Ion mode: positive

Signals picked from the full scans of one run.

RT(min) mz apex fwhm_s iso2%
4.65 311.133 9.4e1 3 -
4.65 538.238 6.3e1 4 -
4.66 323.135 6.9e1 4 -
4.68 147.048 1.9e2 3 -
4.71 463.130 1.4e2 2 -
4.74 449.115 1.2e2 2 -
4.74 113.967 5.6e1 60 -
4.76 158.966 1.0e2 73 -
4.77 321.068 9.4e1 2 -
4.85 801.234 3.9e3 3 11
4.85 147.047 8.6e1 4 -
4.86 741.210 2.6e3 3 11
4.86 331.086 3.9e2 3 -
4.86 493.141 3.2e2 3 -
4.87 771.222 5.4e3 4 10
4.87 332.094 7.9e1 4 -
4.90 655.197 2.0e2 3 -
4.91 347.083 6.1e1 3 -
4.97 182.196 6.0e1 3 -
5.03 639.201 4.6e2 3 -
5.08 158.967 1.2e2 19 -
5.10 577.162 2.8e2 3 -
5.12 625.184 2.3e2 3 -
5.12 741.212 2.5e2 3 -
5.17 771.223 2.5e2 3 -
5.23 353.093 1.9e2 3 -
5.26 859.204 2.1e2 3 15
5.26 130.971 6.0e1 83 -
5.27 197.123 6.1e1 2 -
5.29 493.132 3.0e3 5 -
5.29 494.141 8.9e2 4 -
5.29 985.272 3.0e2 4 -
5.29 492.132 7.7e1 4 -
5.30 1038.181 5.5e1 3 -
5.32 463.129 1.6e2 4 -
5.51 831.246 1.8e2 3 -
5.52 493.141 2.3e2 4 -
5.52 745.211 7.6e1 3 -
5.53 689.216 3.8e2 3 -
5.53 719.227 2.2e2 3 -
